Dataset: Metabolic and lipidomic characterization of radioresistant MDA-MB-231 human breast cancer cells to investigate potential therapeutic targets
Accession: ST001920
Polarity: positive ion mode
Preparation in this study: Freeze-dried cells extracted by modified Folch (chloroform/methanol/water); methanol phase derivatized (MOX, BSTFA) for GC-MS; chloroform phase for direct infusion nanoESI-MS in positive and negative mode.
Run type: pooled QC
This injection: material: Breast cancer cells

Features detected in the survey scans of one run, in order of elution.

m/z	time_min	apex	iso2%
1026.6	1.76	1.1e4	-
704.5	1.77	2.2e4	-
622.6	1.77	1.9e4	-
580.0	1.77	1.8e4	-
807.5	1.77	1.6e4	-
639.1	1.77	1.6e4	-
824.7	1.77	1.6e4	-
537.0	1.77	1.5e4	-
794.8	1.77	1.5e4	-
842.9	1.77	1.4e4	-
735.5	1.77	1.4e4	-
848.0	1.77	1.2e4	-
1040.7	1.77	1.1e4	-
520.9	1.77	1.1e4	-
585.2	1.77	2.3e4	-
627.0	1.77	2.2e4	-
774.6	1.77	1.9e4	-
1169.3	1.77	1.5e4	-
763.3	1.77	1.4e4	-
897.4	1.77	1.4e4	-
1031.8	1.77	1.2e4	-
1155.3	1.77	1.2e4	-
1042.8	1.77	1.1e4	-
774.3	1.77	2.3e4	-
592.2	1.77	2.0e4	-
772.8	1.77	2.0e4	-
824.2	1.77	1.8e4	-
795.6	1.77	1.7e4	-
617.3	1.77	1.7e4	-
744.6	1.77	1.6e4	-
583.2	1.77	1.4e4	-
778.1	1.77	1.4e4	-
844.0	1.77	1.4e4	-
1015.3	1.77	1.4e4	-
1032.1	1.77	1.3e4	-
680.3	1.77	1.3e4	-
840.9	1.77	1.2e4	-
608.2	1.77	2.2e4	-
623.1	1.77	1.7e4	-
746.1	1.77	1.4e4	-
585.5	1.77	1.4e4	-
581.0	1.77	1.4e4	-
1039.2	1.77	1.3e4	-
599.2	1.77	1.3e4	-
841.2	1.77	1.2e4	-
845.6	1.77	1.2e4	-
480.6	1.77	1.2e4	-
1036.4	1.77	2.3e4	-
508.8	1.77	1.6e4	-
735.7	1.77	1.3e4	-
728.5	1.77	1.3e4	-
1156.2	1.77	1.3e4	-
521.8	1.77	1.2e4	-
1027.0	1.77	1.2e4	-
598.1	1.77	1.2e4	-
1007.0	1.77	1.1e4	-
775.1	1.78	2.4e4	-
598.5	1.78	1.6e4	-
628.0	1.78	1.3e4	-
1044.1	1.78	1.3e4	-
827.2	1.78	1.1e4	-
615.4	1.78	1.8e4	-
684.3	1.78	1.8e4	-
730.6	1.78	1.6e4	-
797.8	1.78	1.5e4	-
522.8	1.78	1.5e4	-
777.1	1.78	1.3e4	-
829.7	1.78	1.3e4	-
702.1	1.78	1.2e4	-
985.9	1.78	1.2e4	-
1168.3	1.78	2.1e4	-
985.4	1.78	2.0e4	-
611.6	1.78	1.9e4	-
1035.7	1.78	1.8e4	-
797.2	1.78	1.7e4	-
537.2	1.78	1.7e4	-
748.5	1.78	1.6e4	-
831.4	1.78	1.6e4	-
642.8	1.78	1.5e4	-
1043.5	1.78	1.5e4	-
770.5	1.78	1.4e4	-
766.4	1.78	1.4e4	-
687.9	1.78	1.3e4	-
693.3	1.78	1.3e4	-
811.3	1.78	1.3e4	-
565.2	1.78	1.3e4	-
780.6	1.78	1.1e4	-
768.8	1.78	1.1e4	-
679.4	1.78	1.1e4	-
722.1	1.78	1.1e4	-
832.6	1.78	2.0e4	-
1033.7	1.78	1.8e4	-
747.8	1.78	1.7e4	-
798.2	1.78	1.7e4	-
797.6	1.78	1.7e4	-
626.3	1.78	1.6e4	-
772.9	1.78	1.5e4	-
811.5	1.78	1.4e4	-
606.4	1.78	1.2e4	-
841.7	1.78	1.2e4	-
613.9	1.78	1.2e4	-
1053.2	1.78	1.1e4	-
625.0	1.78	1.9e4	-
719.3	1.78	1.9e4	-
797.0	1.78	1.7e4	-
614.7	1.78	1.6e4	-
639.1	1.78	1.4e4	-
1064.0	1.78	1.3e4	-
1145.0	1.78	1.3e4	-
1054.5	1.78	1.2e4	-
1000.3	1.78	1.2e4	-
520.5	1.78	1.2e4	-
1069.1	1.78	1.2e4	-
985.2	1.79	2.1e4	-
1169.2	1.79	1.6e4	-
633.0	1.79	1.4e4	-
1037.8	1.79	1.4e4	-
677.1	1.79	1.3e4	-
745.8	1.79	1.2e4	-
614.1	1.79	1.2e4	-
987.1	1.79	1.2e4	-
532.0	1.79	2.3e4	-
585.2	1.79	2.1e4	-
895.7	1.79	2.0e4	-
598.7	1.79	1.9e4	-
721.1	1.79	1.8e4	-
792.6	1.79	1.8e4	-
775.6	1.79	1.7e4	-
1033.8	1.79	1.5e4	-
639.9	1.79	1.4e4	-
1046.5	1.79	1.3e4	-
793.2	1.79	1.3e4	-
670.8	1.79	1.2e4	-
778.3	1.79	1.2e4	-
945.1	1.79	1.1e4	-
1015.5	1.79	2.0e4	-
747.2	1.79	1.8e4	-
1055.4	1.79	1.6e4	-
626.0	1.79	1.5e4	-
590.5	1.79	1.4e4	-
623.6	1.79	1.4e4	-
807.4	1.79	1.3e4	-
616.2	1.79	1.3e4	-
565.0	1.79	1.3e4	-
1086.0	1.79	1.2e4	-
692.2	1.79	1.2e4	-
826.4	1.79	1.2e4	-
828.4	1.79	1.1e4	-
704.7	1.79	1.7e4	-
834.0	1.79	1.6e4	-
825.3	1.79	1.6e4	-
624.7	1.79	1.5e4	-
829.2	1.79	1.1e4	-
828.0	1.79	1.1e4	-
830.7	1.79	1.1e4	-
671.6	1.79	1.1e4	-
613.1	1.79	2.4e4	-
595.9	1.79	2.1e4	-
687.2	1.79	1.4e4	-
679.9	1.79	1.2e4	-
561.2	1.79	1.2e4	-
1041.5	1.80	1.8e4	-
792.4	1.80	1.7e4	-
596.1	1.80	1.6e4	-
894.9	1.80	1.6e4	-
808.7	1.80	1.6e4	-
1056.8	1.80	1.6e4	-
596.6	1.80	1.4e4	-
1019.9	1.80	1.4e4	-
1168.7	1.80	1.3e4	-
807.0	1.80	1.3e4	-
837.1	1.80	1.3e4	-
904.3	1.80	1.2e4	-
480.6	1.80	1.1e4	-
592.5	1.80	2.1e4	-
703.6	1.80	2.0e4	-
1036.2	1.80	2.0e4	-
769.4	1.80	1.5e4	-
790.6	1.80	1.5e4	-
744.7	1.80	1.4e4	-
813.6	1.80	1.4e4	-
752.1	1.80	1.4e4	-
826.9	1.80	1.4e4	-
668.0	1.80	1.2e4	-
564.6	1.80	1.2e4	-
718.7	1.80	1.9e4	-
821.4	1.80	1.6e4	-
754.6	1.80	1.6e4	-
625.3	1.80	1.6e4	-
680.1	1.80	1.5e4	-
657.2	1.80	1.5e4	-
843.4	1.80	1.4e4	-
591.7	1.80	1.3e4	-
986.6	1.80	1.2e4	-
1156.5	1.80	1.2e4	-
827.4	1.80	1.1e4	-
718.5	1.80	2.1e4	-
805.4	1.80	2.0e4	-
821.3	1.80	1.9e4	-
623.1	1.80	1.8e4	-
706.7	1.80	1.7e4	-
806.5	1.80	1.7e4	-
703.7	1.80	1.6e4	-
1168.5	1.80	1.4e4	-
1042.5	1.80	1.4e4	-
776.8	1.80	1.3e4	-
1062.4	1.80	1.3e4	-
648.5	1.80	1.3e4	-
944.0	1.80	1.1e4	-
1060.8	1.80	1.1e4	-
782.9	1.81	2.2e4	-
612.1	1.81	2.1e4	-
835.1	1.81	1.9e4	-
629.0	1.81	1.8e4	-
1034.8	1.81	1.8e4	-
734.2	1.81	1.7e4	-
580.8	1.81	1.7e4	-
721.6	1.81	1.7e4	-
841.2	1.81	1.6e4	-
598.9	1.81	1.6e4	-
1040.7	1.81	1.6e4	-
642.2	1.81	1.5e4	-
575.5	1.81	1.5e4	-
826.1	1.81	1.5e4	-
625.7	1.81	1.5e4	-
1034.0	1.81	1.3e4	-
849.6	1.81	1.2e4	-
1033.4	1.81	1.2e4	-
618.3	1.81	1.2e4	-
627.5	1.81	1.2e4	-
1068.0	1.81	1.1e4	-
1042.2	1.81	1.1e4	-
759.2	1.81	2.3e4	-
774.7	1.81	2.0e4	-
615.9	1.81	1.9e4	-
833.2	1.81	1.9e4	-
822.9	1.81	1.7e4	-
641.0	1.81	1.6e4	-
596.7	1.81	1.5e4	-
932.4	1.81	1.5e4	-
641.9	1.81	1.5e4	-
821.7	1.81	1.4e4	-
1034.6	1.81	1.4e4	-
730.6	1.81	1.3e4	-
1086.5	1.81	1.3e4	-
668.2	1.81	1.2e4	-
773.1	1.81	1.2e4	-
945.9	1.81	1.2e4	-
921.3	1.81	1.2e4	-
550.8	1.81	1.2e4	-
609.3	1.81	2.1e4	-
763.6	1.81	2.0e4	-
797.0	1.81	1.9e4	-
576.8	1.81	1.9e4	-
617.0	1.81	1.8e4	-
706.7	1.81	1.8e4	-
705.0	1.81	1.5e4	-
825.4	1.81	1.4e4	-
1038.3	1.81	1.4e4	-
897.1	1.81	1.2e4	-
693.7	1.81	1.1e4	-
777.7	1.81	1.1e4	-
579.1	1.81	2.4e4	-
799.6	1.81	2.3e4	-
532.3	1.81	2.1e4	-
799.3	1.81	1.8e4	-
835.4	1.81	1.7e4	-
641.3	1.81	1.7e4	-
686.2	1.81	1.7e4	-
835.1	1.81	1.6e4	-
577.5	1.81	1.6e4	-
579.6	1.81	1.6e4	-
793.3	1.81	1.5e4	-
744.4	1.81	1.5e4	-
748.2	1.81	1.5e4	-
607.7	1.81	1.5e4	-
686.0	1.81	1.4e4	-
1072.9	1.81	1.4e4	-
537.2	1.81	1.3e4	-
848.6	1.81	1.3e4	-
644.9	1.81	1.3e4	-
1170.2	1.81	1.3e4	-
1027.8	1.81	1.2e4	-
623.5	1.81	1.2e4	-
1037.9	1.81	1.2e4	-
675.8	1.81	1.2e4	-
983.9	1.81	1.1e4	-
818.0	1.81	2.2e4	-
794.6	1.81	1.9e4	-
833.7	1.81	1.8e4	-
776.0	1.81	1.8e4	-
592.1	1.81	1.7e4	-
812.7	1.81	1.6e4	-
986.6	1.81	1.6e4	-
684.1	1.81	1.6e4	-
1056.9	1.81	1.6e4	-
1071.2	1.81	1.5e4	-
812.8	1.81	1.5e4	-
769.4	1.81	1.4e4	-
586.2	1.81	1.3e4	-
770.4	1.81	1.3e4	-
764.2	1.81	1.3e4	-
777.3	1.81	1.3e4	-
719.7	1.81	1.3e4	-
1031.2	1.81	1.3e4	-
766.6	1.81	1.3e4	-
606.8	1.81	1.2e4	-
680.3	1.81	1.2e4	-
823.8	1.81	1.2e4	-
612.7	1.81	1.2e4	-
627.3	1.82	2.3e4	-
832.3	1.82	1.9e4	-
594.0	1.82	1.9e4	-
810.6	1.82	1.8e4	-
815.7	1.82	1.7e4	-
685.3	1.82	1.6e4	-
1041.0	1.82	1.6e4	-
757.8	1.82	1.6e4	-
613.2	1.82	1.6e4	-
580.0	1.82	1.6e4	-
600.8	1.82	1.5e4	-
642.4	1.82	1.5e4	-
897.0	1.82	1.5e4	-
677.2	1.82	1.5e4	-
508.8	1.82	1.5e4	-
504.7	1.82	1.4e4	-
597.0	1.82	1.4e4	-
1040.3	1.82	1.4e4	-
806.6	1.82	1.4e4	-
599.3	1.82	1.3e4	-
705.6	1.82	1.3e4	-
792.8	1.82	1.3e4	-
1096.9	1.82	1.3e4	-
754.6	1.82	1.3e4	-
791.8	1.82	1.3e4	-
643.1	1.82	1.3e4	-
618.2	1.82	1.2e4	-
633.3	1.82	1.2e4	-
687.2	1.82	1.2e4	-
820.5	1.89	1.6e4	-
611.8	1.89	1.3e4	-
614.3	1.89	1.2e4	-
614.6	1.92	2.4e4	-
609.7	1.92	2.4e4	-
600.8	1.92	2.4e4	-
610.1	1.92	2.3e4	-
1011.2	1.92	2.3e4	-
578.3	1.92	2.3e4	-
822.8	1.92	2.3e4	-
800.7	1.92	2.3e4	-
800.3	1.92	2.3e4	-
590.6	1.92	2.3e4	-
592.6	1.92	2.3e4	-
613.1	1.92	2.2e4	-
801.0	1.92	2.2e4	-
617.2	1.92	2.2e4	-
823.0	1.92	2.1e4	-
1011.5	1.92	2.1e4	-
613.9	1.92	2.1e4	-
825.2	1.92	2.1e4	-
600.3	1.92	2.1e4	-
591.0	1.92	2.1e4	-
608.8	1.92	2.1e4	-
1012.2	1.92	2.0e4	30
823.2	1.92	2.0e4	-
598.6	1.92	2.0e4	-
824.9	1.92	2.0e4	-
822.3	1.92	1.9e4	-
1011.8	1.92	1.9e4	-
732.4	1.92	1.9e4	-
598.8	1.92	1.8e4	-
782.6	1.92	1.8e4	-
599.0	1.92	1.8e4	-
594.4	1.92	1.8e4	-
592.9	1.92	1.8e4	-
576.2	1.92	1.7e4	-
1010.7	1.92	1.7e4	-
597.7	1.92	1.7e4	-
760.8	1.92	1.7e4	-
596.1	1.92	1.7e4	-
612.7	1.92	1.6e4	-
624.5	1.92	1.6e4	-
595.6	1.92	1.6e4	-
608.3	1.92	1.6e4	-
1014.3	1.92	1.6e4	-
563.0	1.92	1.6e4	-
707.8	1.92	1.6e4	-
823.6	1.92	1.6e4	-
593.3	1.92	1.6e4	-
822.5	1.92	1.6e4	-
822.0	1.92	1.6e4	-
591.5	1.92	1.6e4	-
784.6	1.92	1.5e4	-
507.2	1.92	1.5e4	-
648.7	1.92	1.5e4	-
632.8	1.92	1.5e4	-
612.4	1.92	1.5e4	-
1013.6	1.92	1.5e4	-
816.5	1.92	1.5e4	-
598.3	1.92	1.5e4	-
